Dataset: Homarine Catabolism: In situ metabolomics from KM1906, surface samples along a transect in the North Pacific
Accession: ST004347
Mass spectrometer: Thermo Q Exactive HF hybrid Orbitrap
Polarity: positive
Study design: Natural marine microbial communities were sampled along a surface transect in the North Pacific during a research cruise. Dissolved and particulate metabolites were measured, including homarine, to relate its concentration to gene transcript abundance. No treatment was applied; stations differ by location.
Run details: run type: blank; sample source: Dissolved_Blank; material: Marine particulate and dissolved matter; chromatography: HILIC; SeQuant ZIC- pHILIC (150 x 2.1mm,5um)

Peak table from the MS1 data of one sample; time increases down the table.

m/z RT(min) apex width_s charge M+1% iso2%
191.111 7.64 7.3e4 13 - - -
161.096 7.64 7.3e4 134 - - -
155.054 7.64 7.0e4 15 - - -
240.143 7.64 6.3e4 10 - - -
354.099 7.64 5.7e4 12 - - -
191.139 7.64 5.6e4 6 - - -
127.051 7.64 5.5e4 19 - - -
384.403 7.64 4.6e4 4 - - -
257.153 7.64 3.9e4 86 - - -
220.133 7.65 6.7e4 44 - - -
227.284 7.65 4.5e4 14 - - -
135.055 7.65 4.2e4 19 - - -
141.066 7.67 2.6e4 25 - - -
202.180 7.67 2.1e4 91 - - -
174.113 7.67 2.0e4 13 - - -
103.087 7.68 4.6e4 42 - - -
369.135 7.68 3.1e4 11 - - -
288.290 7.68 2.8e4 13 - - -
357.099 7.68 2.8e4 24 - - -
84.045 7.68 2.1e4 7 - - -
156.150 7.70 2.8e4 65 - - -
133.105 7.70 2.6e4 13 - - -
112.040 7.71 4.4e4 18 - - -
210.930 7.71 1.7e4 7 - - -
180.982 7.71 1.5e4 9 - - -
189.114 7.73 4.0e4 21 - - -
188.027 7.74 2.1e4 33 - - -
198.128 7.74 2.1e4 10 - - -
244.264 7.74 1.8e4 73 - - -
340.349 7.74 1.7e4 52 - - -
145.097 7.74 1.6e4 9 - - -
285.201 7.76 2.3e4 40 - - -
185.165 7.76 2.2e4 31 - - -
332.186 7.76 2.0e4 42 - - -
212.165 7.76 1.9e4 27 - - -
226.211 7.76 1.6e4 30 - - -
438.829 7.76 1.6e4 9 - - -
436.343 7.78 2.4e4 62 - - -
295.058 7.78 2.2e4 18 - - -
115.076 7.78 1.5e4 12 - - -
218.212 7.78 1.4e4 14 - - -
202.144 7.78 1.4e4 7 - - -
82.066 7.79 2.2e4 11 - - -
157.170 7.79 1.8e4 40 - - -
239.128 7.79 1.8e4 61 - - -
136.112 7.79 1.6e4 7 - - -
95.019 7.79 1.5e4 7 - - -
186.197 7.81 2.5e4 37 - - -
101.080 7.81 1.8e4 27 - - -
402.885 7.81 1.7e4 9 - - -
156.102 7.81 1.7e4 6 - - -
142.086 7.81 1.6e4 5 - - -
141.034 7.82 3.9e4 20 - - -
188.128 7.82 2.3e4 30 - - -
384.359 7.82 2.0e4 186 - - -
151.097 7.82 2.0e4 17 - - -
98.091 7.84 3.8e4 20 - - -
199.127 7.84 2.1e4 27 - - -
140.146 7.84 1.5e4 10 - - -
93.138 7.85 5.4e4 23 - - -
252.080 7.85 2.1e4 14 - - -
87.064 7.85 1.8e4 10 - - -
153.077 7.85 1.7e4 23 - - -
115.047 7.85 1.7e4 14 - - -
138.137 7.87 5.6e4 23 - - -
162.111 7.87 2.3e4 21 - - -
211.097 7.87 2.0e4 12 - - -
166.975 7.87 2.0e4 33 - - -
168.158 7.87 1.9e4 62 - - -
140.082 7.87 1.9e4 10 - - -
136.022 7.88 5.9e4 7 - - -
172.097 7.90 2.7e4 130 - - -
193.134 7.90 2.0e4 41 - - -
230.098 7.90 1.8e4 19 - - -
243.207 7.90 1.5e4 25 - - -
318.028 7.93 1.8e4 23 - - -
131.163 7.93 1.5e4 4 - - -
209.119 7.95 2.6e4 7 - - -
319.055 7.95 1.6e4 15 - - -
284.295 7.96 1.5e4 23 - - -
493.328 7.98 1.5e4 13 - - -
302.306 7.98 1.4e4 15 - - -
69.045 7.99 4.1e4 29 - - -
123.056 7.99 3.7e4 10 - - -
144.081 7.99 2.3e4 28 - - -
115.051 7.99 1.9e4 31 - - -
136.112 7.99 1.5e4 13 - - -
158.097 7.99 1.5e4 18 - - -
96.056 8.01 3.9e4 24 - - -
120.056 8.01 3.8e4 14 - - -
85.052 8.01 3.6e4 11 - - -
112.051 8.01 3.5e4 43 - - -
97.051 8.01 2.1e4 21 - - -
234.918 8.01 1.9e4 26 - - -
198.149 8.01 1.7e4 28 - - -
137.057 8.01 1.7e4 10 - - -
170.129 8.01 1.5e4 8 - - -
84.081 8.03 1.7e4 50 - - -
99.067 8.03 1.4e4 7 - - -
138.055 8.04 5.6e4 26 - - -
73.040 8.04 1.5e4 33 - - -
114.067 8.04 1.4e4 29 - - -
153.027 8.06 2.9e4 17 - - -
106.066 8.06 1.8e4 47 - - -
142.086 8.06 1.7e4 13 - - -
430.025 8.06 1.6e4 19 - - -
174.113 8.07 1.6e4 51 - - -
187.144 8.07 1.5e4 7 - - -
189.123 8.07 1.4e4 17 - - -
136.022 8.09 6.4e4 11 - - -
131.045 8.09 3.6e4 18 - - -
87.064 8.09 1.6e4 13 - - -
243.055 8.09 1.6e4 57 - - -
126.075 8.09 1.6e4 37 - - -
129.077 8.09 1.5e4 9 - - -
329.280 8.11 4.8e4 26 - - -
142.080 8.11 2.6e4 13 - - -
136.062 8.11 2.2e4 84 - - -
188.032 8.11 2.0e4 45 - - -
123.067 8.11 1.9e4 15 - - -
78.956 8.11 1.8e4 13 - - -
158.137 8.11 1.6e4 31 - - -
183.102 8.11 1.5e4 23 - - -
127.087 8.12 2.2e4 104 - - -
150.092 8.12 1.6e4 11 - - -
188.948 8.12 1.5e4 19 - - -
68.050 8.14 1.6e4 26 - - -
164.971 8.14 1.4e4 24 - - -
211.108 8.15 2.6e4 53 - - -
196.081 8.15 2.0e4 67 - - -
126.092 8.15 1.8e4 21 - - -
116.053 8.15 1.8e4 7 - - -
122.060 8.15 1.8e4 26 - - -
185.117 8.15 1.5e4 25 - - -
176.103 8.17 2.2e4 19 - - -
234.134 8.17 1.7e4 13 - - -
139.076 8.17 1.5e4 11 - - -
142.080 8.18 3.9e4 7 - - -
356.280 8.18 1.9e4 88 - - -
141.091 8.18 1.8e4 28 - - -
198.128 8.18 1.7e4 37 - - -
124.040 8.18 1.6e4 24 - - -
153.128 8.18 1.5e4 19 - - -
192.138 8.18 1.5e4 10 - - -
117.066 8.20 3.2e4 21 - - -
318.939 8.20 2.2e4 10 - - -
166.086 8.20 1.8e4 27 - - -
180.102 8.20 1.8e4 9 - - -
422.845 8.20 1.7e4 7 3 74 -
352.909 8.20 1.7e4 36 - - -
95.019 8.20 1.6e4 19 - - -
184.145 8.20 1.6e4 9 - - -
122.097 8.22 3.6e4 86 - - -
230.175 8.22 1.9e4 46 - - -
115.076 8.22 1.7e4 30 - - -
60.045 8.23 6.2e4 111 - - -
130.123 8.23 1.7e4 7 - - -
396.395 8.23 1.5e4 30 - - -
335.986 8.25 2.7e4 19 - - -
160.023 8.25 1.8e4 39 - - -
150.128 8.25 1.5e4 24 - - -
165.924 8.26 2.3e4 22 - - -
136.076 8.26 1.7e4 48 - - -
337.983 8.28 4.0e4 23 - - -
167.922 8.28 3.0e4 17 - - -
180.982 8.28 1.4e4 21 - - -
134.081 8.30 3.8e4 26 - - -
213.094 8.30 2.0e4 47 - - -
154.086 8.30 1.7e4 37 - - -
222.113 8.31 7.3e4 18 - - -
142.080 8.31 2.9e4 8 - - -
199.127 8.31 2.0e4 25 - - -
152.057 8.33 2.1e4 29 - - -
75.094 8.33 2.0e4 91 - - -
708.513 8.33 1.6e4 44 - - -
211.097 8.34 1.6e4 30 - - -
90.056 8.34 1.5e4 13 - - -
289.249 8.34 1.5e4 12 - - -
111.056 8.36 7.1e4 29 - - -
67.042 8.36 3.1e4 51 - - -
148.035 8.38 4.0e4 101 - - -
199.054 8.38 2.0e4 75 - - -
140.054 8.38 1.5e4 10 - - -
78.956 8.38 1.5e4 15 - - -
189.123 8.38 1.4e4 6 - - -
116.053 8.38 1.4e4 11 - - -
208.128 8.39 3.4e4 118 - - -
216.107 8.39 2.5e4 19 - - -
117.139 8.39 2.3e4 62 - - -
109.065 8.39 1.8e4 11 - - -
98.061 8.39 1.7e4 46 - - -
128.144 8.39 1.6e4 15 - - -
88.022 8.39 1.6e4 10 - - -
178.040 8.41 4.2e4 21 - - -
156.038 8.41 2.9e4 23 - - -
131.163 8.41 1.8e4 26 - - -
140.082 8.41 1.7e4 28 - - -
342.107 8.41 1.5e4 6 - - -
114.055 8.42 2.6e4 17 - - -
144.063 8.42 2.4e4 17 - - -
